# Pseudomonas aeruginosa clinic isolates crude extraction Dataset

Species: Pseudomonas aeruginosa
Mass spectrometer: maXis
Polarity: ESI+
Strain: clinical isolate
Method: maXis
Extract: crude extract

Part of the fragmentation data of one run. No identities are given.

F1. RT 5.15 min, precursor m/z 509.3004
# M/Z;Intensity (%)
183.065;6
213.112;6
219.178;6
237.094;7
238.092;6
262.095;5
263.132;9
266.144;100
267.148;19
283.140;6
284.158;7
289.114;6
302.123;6
308.909;6
321.209;7
323.215;7
329.876;5
339.209;23
370.865;7
371.068;6
381.147;6
382.134;6
388.882;6
393.138;6
398.012;6
404.210;6
422.839;6
438.233;6

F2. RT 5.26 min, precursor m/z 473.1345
# M/Z;Intensity (%)
49.041;7
97.088;8
145.021;7
205.023;15
244.163;21
249.121;8
253.058;7
253.954;7
263.113;9
266.971;16
290.888;9
304.090;7
304.940;7
324.393;9
334.229;8
340.132;7
343.861;7
352.049;7
366.126;7
371.742;7
409.163;63
410.173;22
417.070;39
418.072;10
429.262;10
435.759;7
462.156;7
473.134;100

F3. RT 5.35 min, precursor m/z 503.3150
# M/Z;Intensity (%)
117.105;1
159.064;2
165.803;2
196.909;1
198.038;1
204.071;1
215.127;1
242.147;6
243.071;1
243.766;3
244.064;1
244.163;100
244.251;2
245.165;18
246.166;2
258.178;14
259.182;5
260.157;54
261.159;11
262.168;2
269.113;1
274.896;1
296.161;1
301.877;1
345.889;1
391.849;2
395.306;1
463.851;1

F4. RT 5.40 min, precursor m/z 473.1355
# M/Z;Intensity (%)
147.108;2
199.864;2
205.021;2
217.101;2
221.928;2
244.124;2
244.167;2
308.109;3
315.114;2
338.120;2
359.817;2
362.114;2
375.298;2
391.196;2
393.817;2
409.164;100
410.168;28
411.166;6
412.094;2
412.502;2
412.741;2
412.844;2
433.193;2
455.174;2
459.183;2
460.387;2
466.657;2
473.136;76

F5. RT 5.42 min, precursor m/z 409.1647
# M/Z;Intensity (%)
167.972;8
201.908;8
205.916;7
210.213;11
223.026;8
228.285;7
262.182;8
266.019;8
274.066;8
299.216;7
307.087;8
309.119;8
321.201;21
322.206;12
325.189;7
329.157;7
331.351;8
332.852;10
334.850;9
339.212;26
340.213;11
352.860;11
354.872;7
357.220;16
367.017;7
368.872;11
370.873;21
409.164;100

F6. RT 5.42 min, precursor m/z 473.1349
# M/Z;Intensity (%)
89.037;7
117.070;7
120.074;7
201.070;8
224.091;7
230.269;8
272.876;7
280.157;11
280.180;9
288.847;7
333.135;8
359.236;7
375.853;7
381.198;7
394.172;7
394.859;7
401.962;7
409.164;100
410.168;32
411.173;14
412.175;8
412.417;7
412.812;7
415.234;7
443.141;9
469.212;7
471.300;7
473.135;74

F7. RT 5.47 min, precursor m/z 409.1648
# M/Z;Intensity (%)
165.062;9
205.186;8
205.916;9
214.917;9
221.079;8
232.930;10
234.024;9
246.038;9
247.113;8
251.904;9
263.992;11
273.098;8
289.243;10
308.088;9
316.840;13
321.199;43
329.897;9
330.866;8
339.112;9
339.212;60
340.215;19
341.229;15
352.852;15
357.223;21
371.052;11
388.886;8
406.052;9
409.164;100

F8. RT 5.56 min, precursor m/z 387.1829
# M/Z;Intensity (%)
101.058;10
117.068;4
147.112;4
175.010;100
176.014;5
180.903;3
193.020;7
196.200;4
201.085;5
223.079;4
224.898;4
227.040;10
231.069;12
232.063;4
243.073;4
259.061;3
275.060;21
282.881;6
285.000;4
285.114;5
314.841;6
317.845;4
322.201;4
322.233;4
330.382;4
331.121;38
332.124;7
344.189;4

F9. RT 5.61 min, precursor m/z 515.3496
# M/Z;Intensity (%)
99.074;1
131.085;1
133.085;1
142.852;2
161.132;1
164.919;1
173.076;1
182.864;1
221.070;1
244.165;3
244.257;1
246.963;2
256.162;14
257.165;4
258.124;1
258.178;100
259.182;15
260.158;10
270.177;6
271.178;3
350.853;1
361.096;1
362.285;1
387.440;2
409.169;3
425.141;1
463.178;2
489.162;2

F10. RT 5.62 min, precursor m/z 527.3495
# M/Z;Intensity (%)
130.092;1
149.864;1
166.124;1
173.160;1
184.128;1
197.132;1
204.255;1
246.722;1
249.112;1
256.161;9
257.165;1
258.091;2
258.177;41
259.180;13
260.155;1
260.186;2
260.930;1
261.207;1
263.094;1
268.157;3
270.178;100
271.180;13
272.187;3
274.174;1
339.900;1
342.877;1
359.855;1
383.204;1

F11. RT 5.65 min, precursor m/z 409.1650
# M/Z;Intensity (%)
114.153;3
167.107;4
171.023;4
198.214;4
205.001;3
206.890;3
231.920;4
234.901;4
241.153;4
245.736;5
278.874;3
283.899;4
288.063;4
292.905;3
297.185;5
316.846;6
321.203;12
329.009;4
339.210;21
340.219;5
341.226;5
353.864;5
357.221;4
359.200;3
360.987;5
370.872;8
378.186;3
409.164;100

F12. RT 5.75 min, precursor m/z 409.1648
# M/Z;Intensity (%)
93.045;4
151.005;12
184.938;5
211.083;4
212.008;6
215.022;4
220.092;4
274.847;5
274.884;5
301.014;5
314.864;5
316.839;4
321.200;15
321.369;4
322.205;7
325.078;4
331.355;4
334.854;8
339.209;24
339.277;4
350.861;6
351.863;4
357.216;13
368.878;6
370.868;5
370.888;7
371.871;4
409.164;100

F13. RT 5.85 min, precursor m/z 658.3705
# M/Z;Intensity (%)
269.103;1
270.178;37
271.180;8
272.193;100
273.196;23
274.199;2
409.164;4

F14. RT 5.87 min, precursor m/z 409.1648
# M/Z;Intensity (%)
107.054;14
154.024;15
165.067;14
197.904;14
208.085;15
227.276;14
250.990;15
272.901;16
274.888;23
284.963;16
289.087;16
314.845;19
316.842;27
321.200;57
331.206;15
334.853;31
339.214;100
340.216;30
341.221;14
350.275;17
352.865;16
353.222;14
357.221;42
370.874;18
385.278;18
387.041;15
388.875;19
409.165;69

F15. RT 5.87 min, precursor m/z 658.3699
# M/Z;Intensity (%)
159.071;7
212.101;6
231.109;6
244.117;5
245.172;6
247.082;7
253.957;6
270.178;43
271.180;10
271.703;6
272.194;100
273.195;28
274.204;8
290.004;6
294.193;6
331.210;6
343.017;6
373.159;6
396.890;6
420.834;6
449.792;6
493.752;6
498.755;8
499.159;6
511.153;6
534.771;7
540.690;8
582.748;6

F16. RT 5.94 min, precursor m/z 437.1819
# M/Z;Intensity (%)
159.081;12
172.972;12
183.144;12
205.913;14
206.990;14
242.148;14
242.873;14
244.898;12
253.903;12
259.048;14
260.908;23
262.910;13
269.067;16
280.251;15
295.207;12
303.111;16
345.075;15
348.134;13
369.024;12
374.147;12
375.838;13
378.861;20
390.852;12
394.836;13
399.132;13
408.830;12
427.338;13
437.181;100

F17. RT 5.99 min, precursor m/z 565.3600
# M/Z;Intensity (%)
146.862;1
181.195;1
230.976;1
232.051;1
272.191;6
284.193;3
292.160;14
293.163;4
294.175;100
295.177;20
295.231;2
296.188;5
310.172;2
311.168;1
312.188;4
313.185;4
314.196;1
443.210;1
563.402;1

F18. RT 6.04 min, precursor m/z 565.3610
# M/Z;Intensity (%)
96.033;22
107.958;16
109.064;19
165.986;17
211.077;19
230.103;26
265.237;17
272.193;41
273.201;18
294.174;100
295.180;27
296.194;59
315.198;18
316.846;18
319.959;17
331.887;19
340.178;18
352.852;16
354.314;19
355.656;17
357.211;16
410.851;16
440.113;26
442.821;18
454.216;16
457.792;20
459.799;19
498.497;20

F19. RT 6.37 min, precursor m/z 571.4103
# M/Z;Intensity (%)
119.957;10
226.985;9
247.191;8
269.126;7
272.025;8
272.193;10
274.161;7
279.829;9
284.192;25
286.172;8
286.209;100
287.211;22
288.182;7
298.204;20
301.107;10
312.284;8
342.840;7
345.031;7
395.769;7
409.365;9
428.824;8
432.729;7
440.802;7
444.795;7
471.780;8
484.090;8
485.272;8
495.433;7

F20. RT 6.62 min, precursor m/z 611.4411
# M/Z;Intensity (%)
153.943;2
171.135;2
210.866;3
226.108;3
229.829;3
239.109;2
249.954;3
263.869;3
267.806;2
283.025;2
298.208;10
299.210;6
300.223;74
301.227;20
310.208;22
311.210;8
312.223;100
313.101;3
313.228;26
314.231;3
330.385;3
332.197;4
334.213;4
335.220;3
393.319;3
397.028;2
458.797;2
563.312;2

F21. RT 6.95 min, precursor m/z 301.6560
# M/Z;Intensity (%)
112.987;31
115.135;33
143.059;32
158.918;27
166.996;38
169.067;28
171.025;29
185.006;28
185.044;33
185.079;28
193.040;36
198.038;29
202.950;36
206.945;28
209.081;100
213.032;28
227.088;55
230.103;29
230.922;47
231.050;52
232.927;31
237.068;32
245.057;43
245.095;44
264.105;32
264.150;30
272.875;33
299.216;53

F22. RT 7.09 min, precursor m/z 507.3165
# M/Z;Intensity (%)
97.063;4
135.118;4
153.122;12
218.105;4
230.269;4
238.172;4
276.888;4
285.167;4
302.154;5
305.364;4
313.865;4
315.185;5
316.050;4
317.133;3
335.867;4
341.100;4
345.075;4
357.275;4
366.187;4
387.115;3
397.806;3
404.958;4
418.828;4
446.668;3
450.919;4
450.995;4
458.482;4
507.317;100

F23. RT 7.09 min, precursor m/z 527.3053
# M/Z;Intensity (%)
161.125;21
198.086;15
207.099;17
230.161;17
244.167;25
247.955;16
269.106;15
293.167;24
303.143;15
306.094;16
315.184;35
331.227;18
333.197;16
341.864;15
357.178;50
358.176;19
381.251;37
382.251;33
382.305;19
391.263;17
409.329;16
427.844;16
432.795;17
460.797;16
461.092;17
486.149;15
525.333;16
527.304;100

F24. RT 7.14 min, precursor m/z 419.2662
# M/Z;Intensity (%)
98.975;16
157.013;16
175.081;15
194.966;15
212.916;16
215.131;17
240.908;15
267.107;15
267.168;15
293.178;15
322.215;18
328.966;15
333.157;16
339.209;19
342.825;19
354.865;15
362.811;16
367.124;16
367.177;15
369.820;16
370.865;16
377.152;21
392.172;16
395.152;18
407.858;15
414.257;15
417.246;18
419.266;100

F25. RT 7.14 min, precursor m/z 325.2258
# M/Z;Intensity (%)
112.985;34
158.097;33
159.065;80
164.072;32
168.083;49
172.070;52
173.068;33
184.071;47
185.078;100
186.084;58
186.213;62
200.095;33
204.924;38
206.905;30
210.096;34
211.088;31
214.157;31
235.896;30
240.128;30
246.910;37
253.910;34
256.127;36
273.135;31
278.941;42
279.882;32
285.167;34
321.202;35
323.212;33

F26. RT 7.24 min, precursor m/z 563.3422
# M/Z;Intensity (%)
81.047;6
131.970;6
146.094;5
200.109;6
238.215;6
248.971;6
270.270;9
271.271;8
293.164;100
293.913;6
294.165;22
296.183;5
297.230;9
305.142;5
312.253;5
321.203;8
350.260;6
356.163;5
366.317;5
393.166;5
395.207;5
416.158;5
416.260;5
417.169;5
482.301;5
546.442;10
547.446;5
561.383;6

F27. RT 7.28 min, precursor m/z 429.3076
# M/Z;Intensity (%)
97.960;8
149.105;8
176.955;10
188.111;10
214.907;10
233.176;8
275.840;8
288.188;10
291.881;9
292.105;8
293.971;9
304.145;9
311.284;25
311.926;10
317.870;9
328.875;11
330.844;10
332.794;8
342.196;9
345.180;10
346.884;9
353.861;9
355.221;9
367.410;9
368.875;10
381.198;15
408.163;10
429.306;100

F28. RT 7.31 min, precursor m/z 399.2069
# M/Z;Intensity (%)
99.095;37
109.025;45
131.085;37
134.111;39
136.078;38
157.999;41
159.005;100
160.892;38
216.006;47
246.991;49
265.033;39
269.916;51
284.996;44
290.954;39
300.914;48
321.196;39
328.367;41
329.850;39
331.221;44
335.266;37
335.849;37
337.213;46
338.896;46
347.029;41
361.260;38
366.861;73
380.373;66
397.159;43

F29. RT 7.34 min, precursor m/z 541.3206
# M/Z;Intensity (%)
119.076;8
169.043;13
197.074;17
211.125;45
212.129;12
241.941;8
247.132;10
260.166;9
262.174;8
269.181;8
270.274;25
357.182;35
368.448;8
371.189;21
377.803;8
389.891;8
390.221;11
390.850;10
391.125;8
395.267;42
395.473;8
396.273;20
398.822;12
428.835;9
448.839;9
522.389;8
539.345;10
541.320;100

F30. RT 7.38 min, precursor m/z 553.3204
# M/Z;Intensity (%)
57.928;4
95.996;4
120.142;4
155.132;5
169.048;9
177.935;5
187.053;7
211.124;42
212.136;4
271.199;5
272.192;6
285.208;4
294.291;4
309.200;7
310.205;4
328.260;5
340.166;4
347.696;4
357.176;44
358.186;6
368.963;4
373.270;4
407.267;51
408.271;16
489.096;4
506.809;5
507.540;4
553.321;100

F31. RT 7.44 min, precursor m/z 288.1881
# M/Z;Intensity (%)
112.856;6
121.062;7
137.922;6
143.066;6
150.922;6
159.062;8
163.054;7
171.065;6
174.048;8
175.057;72
176.065;11
178.137;5
184.066;6
186.050;25
187.051;11
188.066;18
189.040;6
189.072;11
191.174;5
200.067;6
202.077;10
211.126;6
242.907;6
246.925;5
252.201;6
270.122;5
286.174;26
288.189;100

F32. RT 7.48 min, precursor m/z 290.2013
# M/Z;Intensity (%)
78.962;13
116.067;13
124.991;13
149.013;10
151.030;11
158.054;10
160.908;12
162.050;15
162.930;13
175.058;68
176.062;31
183.890;10
184.955;11
185.139;10
186.092;10
189.064;12
190.904;15
200.115;11
202.079;13
203.911;13
209.030;12
216.937;11
228.134;11
249.024;12
251.043;12
255.131;14
262.917;12
288.187;100

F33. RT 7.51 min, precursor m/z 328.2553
# M/Z;Intensity (%)
116.984;4
120.042;3
124.986;3
146.053;3
149.122;3
159.063;16
172.074;6
175.068;3
185.079;5
186.091;3
187.090;3
197.068;3
218.084;3
242.117;3
249.193;4
260.901;4
261.319;3
265.899;3
268.096;4
278.078;3
279.044;4
287.149;3
298.098;4
311.287;3
315.223;3
316.379;3
326.237;5
328.254;100

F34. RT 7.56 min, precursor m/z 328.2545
# M/Z;Intensity (%)
110.112;8
117.068;9
146.055;9
158.991;8
159.064;9
160.036;8
161.016;7
183.050;8
193.845;8
200.064;10
200.095;7
207.985;8
213.073;15
216.106;8
217.104;9
227.882;7
228.098;8
231.084;8
237.109;12
245.022;8
251.847;8
273.135;10
285.100;8
291.066;8
299.153;8
316.220;8
326.370;8
328.255;100

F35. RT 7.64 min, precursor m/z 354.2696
# M/Z;Intensity (%)
120.043;3
133.083;4
140.956;3
147.074;3
147.859;4
155.102;3
158.052;3
159.065;9
161.807;3
172.036;3
172.071;17
173.080;5
186.086;4
201.959;3
212.832;3
214.908;3
225.262;3
228.134;4
245.066;4
246.863;3
251.983;4
271.189;5
298.206;4
307.317;3
308.689;3
321.890;3
352.187;5
354.270;100

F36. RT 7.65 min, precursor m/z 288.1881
# M/Z;Intensity (%)
63.958;7
80.108;7
105.070;8
132.043;8
134.937;9
147.041;7
158.105;8
159.023;8
160.116;7
162.050;7
174.085;8
175.057;74
176.067;7
185.087;8
186.049;32
187.052;12
188.063;19
189.071;16
201.081;7
202.081;7
211.094;7
232.928;7
234.946;7
254.868;7
260.275;7
278.074;7
286.174;28
288.188;100

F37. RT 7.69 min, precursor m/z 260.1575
# M/Z;Intensity (%)
73.913;5
125.135;6
126.942;5
130.061;5
133.051;9
146.057;6
147.064;9
150.136;5
152.832;5
174.051;5
175.058;100
176.063;17
177.959;5
181.010;6
186.051;6
188.065;15
189.071;10
190.089;6
200.922;8
201.075;5
218.932;7
219.927;7
234.934;8
236.942;7
242.114;5
252.951;5
254.956;7
260.158;84

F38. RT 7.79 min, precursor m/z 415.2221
# M/Z;Intensity (%)
95.045;7
121.101;8
129.125;9
130.997;11
134.090;9
134.897;7
149.083;9
176.998;8
181.152;8
185.003;12
224.886;8
234.030;8
237.106;11
273.125;11
295.186;56
296.190;10
298.129;7
313.196;100
314.198;19
315.198;11
316.977;8
327.049;8
331.208;59
332.212;10
337.064;8
342.170;7
345.260;7
351.217;10

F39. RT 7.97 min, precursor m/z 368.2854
# M/Z;Intensity (%)
74.063;2
112.979;2
123.125;2
130.996;4
145.050;2
149.012;2
159.064;4
172.070;12
173.075;2
182.958;2
197.118;2
200.101;2
226.107;2
242.147;4
270.179;3
291.768;2
295.187;6
296.818;2
298.208;3
301.083;2
308.899;3
312.219;3
313.198;4
314.201;3
331.210;2
338.225;2
356.241;4
368.285;100

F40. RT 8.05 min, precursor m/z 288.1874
# M/Z;Intensity (%)
105.027;10
125.906;10
137.080;9
147.066;9
152.068;13
159.064;10
171.041;9
174.049;10
175.059;86
176.067;18
186.049;25
187.052;17
188.065;37
188.089;9
189.072;13
198.904;9
200.067;9
202.080;14
228.047;11
229.735;10
237.089;9
238.168;9
242.873;10
267.907;9
271.120;9
286.173;28
286.211;9
288.189;100

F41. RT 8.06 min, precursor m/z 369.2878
# M/Z;Intensity (%)
56.896;17
116.057;14
137.134;15
145.016;14
158.926;19
167.043;17
167.064;17
170.961;14
172.068;16
184.930;17
194.136;14
200.064;16
200.965;15
223.942;15
267.149;15
282.162;15
284.852;18
299.183;21
301.083;18
302.877;16
305.079;15
305.107;15
320.872;17
321.197;25
329.872;17
339.209;44
367.236;18
369.290;100

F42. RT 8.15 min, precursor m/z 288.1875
# M/Z;Intensity (%)
123.977;10
134.994;9
137.180;10
146.054;16
147.062;19
155.990;8
159.071;8
159.106;8
175.058;53
176.059;7
177.067;8
186.050;29
188.064;20
189.076;12
190.081;8
194.899;8
200.920;9
201.081;8
202.084;9
203.086;8
214.119;10
230.928;9
254.903;9
256.047;8
266.200;8
285.124;8
286.171;9
288.189;100

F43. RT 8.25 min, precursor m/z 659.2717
# M/Z;Intensity (%)
239.223;5
244.164;4
320.863;4
335.211;16
343.201;4
348.286;5
350.260;5
380.899;5
391.153;5
406.982;4
415.213;4
449.809;5
480.216;4
502.787;4
511.275;5
525.143;4
563.487;5
580.761;4
584.227;5
587.728;5
601.054;5
617.268;4
619.427;5
620.413;5
630.134;6
639.405;4
656.905;5
659.271;100

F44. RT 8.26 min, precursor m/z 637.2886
# M/Z;Intensity (%)
189.163;5
220.934;5
227.045;6
239.038;5
239.061;5
327.217;8
329.186;5
335.206;5
337.016;10
343.979;6
387.225;6
393.080;18
394.192;5
452.936;5
465.549;5
470.100;5
486.794;5
520.668;5
525.167;20
526.169;8
562.524;5
567.282;5
581.228;100
582.233;43
583.241;17
593.475;6
609.392;5
637.288;10

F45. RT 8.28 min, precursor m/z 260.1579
# M/Z;Intensity (%)
51.967;5
54.999;6
98.973;6
104.044;6
124.895;5
130.065;6
131.870;5
135.918;6
144.100;6
146.056;19
147.062;6
156.000;5
174.054;7
174.975;5
175.058;100
176.062;14
188.065;20
190.083;5
195.905;5
198.932;6
201.050;5
202.216;6
216.015;5
221.129;6
231.000;5
231.200;5
252.945;8
260.157;82

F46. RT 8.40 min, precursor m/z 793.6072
# M/Z;Intensity (%)
104.933;7
105.880;8
173.076;8
178.115;15
206.147;22
221.170;67
222.173;12
237.248;7
250.171;100
251.175;12
266.162;33
271.248;8
294.728;9
331.205;17
362.291;28
400.209;8
405.015;8
406.280;22
407.281;12
408.298;16
409.302;10
416.333;8
428.334;8
516.315;7
537.158;8
618.554;7
733.390;8
790.450;9

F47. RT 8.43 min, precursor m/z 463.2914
# M/Z;Intensity (%)
96.077;5
101.891;4
118.082;5
161.140;5
175.065;5
184.114;4
197.087;4
235.844;6
257.237;5
268.995;5
290.140;6
295.188;16
296.188;4
305.093;5
313.193;10
317.076;5
331.207;20
332.215;5
333.269;4
351.020;5
351.169;43
352.173;15
353.182;7
356.298;5
369.174;6
431.336;4
461.312;12
463.291;100

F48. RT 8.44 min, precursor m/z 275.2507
# M/Z;Intensity (%)
96.087;20
97.039;25
103.074;17
132.961;18
144.992;22
147.060;43
149.115;20
157.036;19
158.923;20
160.069;16
173.074;22
173.108;19
173.152;25
174.080;17
175.057;100
175.086;14
176.059;14
177.066;18
190.072;15
195.029;16
202.078;40
209.045;17
212.919;18
223.062;17
255.039;19
256.283;14
261.101;14
263.117;30

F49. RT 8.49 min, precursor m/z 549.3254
# M/Z;Intensity (%)
133.104;18
209.027;16
226.114;18
232.897;20
245.153;19
257.239;18
265.062;26
275.173;16
308.144;16
313.013;16
313.192;30
322.152;26
331.203;34
332.215;20
355.217;19
377.184;45
378.214;50
379.218;18
400.305;17
420.075;16
435.246;16
437.203;22
438.205;26
489.309;56
490.311;38
504.466;18
546.356;42
549.327;100

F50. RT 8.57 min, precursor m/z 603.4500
# M/Z;Intensity (%)
108.055;12
169.153;11
203.142;10
246.137;15
267.100;10
267.796;12
269.149;9
298.297;10
301.200;12
302.174;12
321.199;89
322.202;35
328.218;14
339.212;100
340.212;35
343.201;19
357.221;43
387.252;17
410.268;11
411.255;10
430.206;10
438.142;11
457.345;10
491.264;18
542.333;21
542.658;11
543.361;36
544.371;24

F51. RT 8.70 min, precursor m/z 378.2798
# M/Z;Intensity (%)
74.880;31
111.120;21
112.023;50
130.997;39
138.132;20
151.069;21
171.028;21
180.911;25
215.054;22
217.135;26
223.045;35
226.144;26
227.048;25
232.169;24
245.153;64
245.808;29
264.975;20
290.884;21
295.200;24
323.221;33
324.228;24
340.869;21
341.223;74
342.233;57
359.236;100
359.824;20
376.232;40
378.283;54
